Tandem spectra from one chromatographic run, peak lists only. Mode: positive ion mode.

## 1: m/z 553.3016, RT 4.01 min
#mz	Relative
87.0426	108
89.0584	259
133.0848	94
393.2166	155
405.2082	87
437.2280	101
449.2477	105
481.2656	125
525.2891	91
526.2941	113
528.2836	93
537.2959	83
550.2900	992
550.7942	722
551.2911	160
551.8013	95
553.3009	10000

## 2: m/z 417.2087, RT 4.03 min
#mz	Relative
96.0787	485
114.0877	453
237.1438	1308
266.1169	313
271.1705	313
293.6868	1704
294.1852	757
294.6862	519
321.2614	411
322.2474	432
350.2238	704
350.7261	473
378.2057	2155
378.7032	700
387.2126	333
396.1895	638
406.7711	1214
407.2705	506
417.2078	10000

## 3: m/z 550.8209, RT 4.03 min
#mz	Relative
133.0837	6815
228.1582	6622
359.7314	8566
393.2071	5000
425.1675	4931
434.7513	5129
549.2847	10000

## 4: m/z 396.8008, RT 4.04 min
#mz	Relative
96.0790	865
113.1062	860
114.0900	10000
115.0937	662
209.1635	2715
210.1666	445
226.1902	1131
227.1740	905
228.1574	1295
322.2484	1433
339.2739	583
340.2600	524
341.2420	562

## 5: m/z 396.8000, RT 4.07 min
#mz	Relative
96.0805	633
114.0902	10000
115.0930	730
187.1320	1078
209.1642	2091
210.1527	471
226.1905	1349
227.1724	702
228.1581	1814
322.2501	1001
339.2747	485

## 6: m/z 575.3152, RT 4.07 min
#mz	Relative
89.0584	518
481.2774	463
572.3081	1011
572.8064	1200
575.3140	10000

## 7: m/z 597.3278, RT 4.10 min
#mz	Relative
594.3216	769
594.8161	486
595.3224	331
597.3281	10000

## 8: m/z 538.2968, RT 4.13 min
#mz	Relative
315.1469	307
535.2889	477
535.7836	714
538.2947	10000

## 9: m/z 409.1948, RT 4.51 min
#mz	Relative
146.9802	1757
185.1134	10000
186.1172	978
191.0063	1396
247.0694	1752
265.0799	8208
266.0829	699
321.1429	1031
409.1949	8735

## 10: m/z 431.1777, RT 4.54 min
#mz	Relative
124.9360	1448
185.1132	472
287.0624	1179
288.0659	119
429.1531	63
431.1776	10000

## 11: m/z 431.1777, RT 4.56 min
#mz	Relative
124.9361	2185
185.1136	537
287.0611	1591
288.0611	170
415.2319	191
431.1775	10000

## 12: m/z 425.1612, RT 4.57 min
#mz	Relative
113.0244	354
136.9283	527
162.9487	456
180.9554	421
281.0479	1772
299.0574	1382
325.0735	1121
425.1605	10000

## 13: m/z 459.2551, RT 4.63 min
#mz	Relative
277.6305	374
459.2576	10000

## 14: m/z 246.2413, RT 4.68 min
#mz	Relative
70.0644	274
88.0745	733
102.0898	529
106.0853	665
184.2055	144
202.2151	280
228.2307	2087
229.2353	155
244.2052	129
246.2412	10000

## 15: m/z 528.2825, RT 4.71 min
#mz	Relative
211.1325	517
215.1254	854
229.1427	10000
230.1462	1698
273.1679	765
299.1814	450
317.1935	1219
361.2160	697
493.3068	439
525.2653	478
528.2819	4419

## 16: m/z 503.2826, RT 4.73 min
#mz	Relative
125.0936	371
199.1296	897
281.0441	822
299.0557	667
501.2683	1479
503.2806	10000

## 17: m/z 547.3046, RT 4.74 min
#mz	Relative
215.1271	875
216.1313	327
544.3948	1198
547.3088	10000

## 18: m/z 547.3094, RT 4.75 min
#mz	Relative
121.0731	270
199.1298	471
215.1251	1121
259.1534	478
375.1967	277
544.3901	1007
547.3080	10000

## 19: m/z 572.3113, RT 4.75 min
#mz	Relative
133.0862	1240
215.1256	1107
216.1286	447
229.1419	9512
230.1457	969
273.1717	1367
317.1969	995
406.2490	479
537.3293	873
569.2957	543
572.3083	10000

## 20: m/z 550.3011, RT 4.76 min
#mz	Relative
145.0839	424
199.1319	2161
215.1252	1908
229.1395	1141
329.9637	430
547.3063	10000
548.0494	446
548.3111	3247
550.2973	959

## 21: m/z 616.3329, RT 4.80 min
#mz	Relative
89.0577	928
133.0841	873
139.1097	605
229.1415	5010
230.1437	515
269.9322	999
273.1643	822
331.9500	1630
333.9505	1256
353.9583	616
393.9695	2634
395.9676	530
405.2485	676
413.9744	2407
415.9769	837
455.9835	2256
457.9848	706
475.9908	2791
477.9868	4485
540.0032	10000
558.0175	2734
616.3328	6606

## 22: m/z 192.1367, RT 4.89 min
#mz	Relative
91.0535	5688
92.0573	678
105.0676	455
107.0478	2051
119.0486	10000
120.0512	1041
135.0434	2539
192.1339	813

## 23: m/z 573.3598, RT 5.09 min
#mz	Relative
239.1570	480
571.3077	480
573.3585	10000

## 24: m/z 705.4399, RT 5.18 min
#mz	Relative
454.4433	542
644.0113	1558
705.4395	10000

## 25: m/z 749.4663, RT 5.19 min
#mz	Relative
749.4658	10000

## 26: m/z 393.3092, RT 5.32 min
#mz	Relative
81.0696	477
95.0818	515
98.9734	605
109.0999	1223
121.0987	444
133.0985	510
147.1174	515
225.1879	505
231.2081	798
238.2552	623
249.2240	472
266.2470	10000
267.2514	1483
375.3007	4614
376.3005	2286
377.3092	416
393.3092	4675

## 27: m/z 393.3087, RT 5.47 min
#mz	Relative
81.0687	543
95.0835	470
123.1156	416
147.1137	628
149.1309	489
231.2081	420
238.2515	448
249.2193	407
266.2472	10000
267.2484	1697
291.2072	426
357.2874	789
375.2993	6851
376.3043	1429
393.3102	5894

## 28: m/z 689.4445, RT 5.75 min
#mz	Relative
323.2593	327
686.4299	131
687.4166	213
689.4459	10000

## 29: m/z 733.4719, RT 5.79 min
#mz	Relative
323.2576	331
731.4534	277
733.4731	10000

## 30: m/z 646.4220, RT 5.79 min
#mz	Relative
323.2595	4329
324.2590	1042
589.0203	1082
643.4034	5319
644.0129	2138
644.4034	2814
646.4230	10000

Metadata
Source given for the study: Marine Sediment
Acquired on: impact
Material: marine reef sediment
Extract: 50% methanol
Method: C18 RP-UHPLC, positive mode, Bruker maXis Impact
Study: SEED Sediment Samples Dec 2018
Accession: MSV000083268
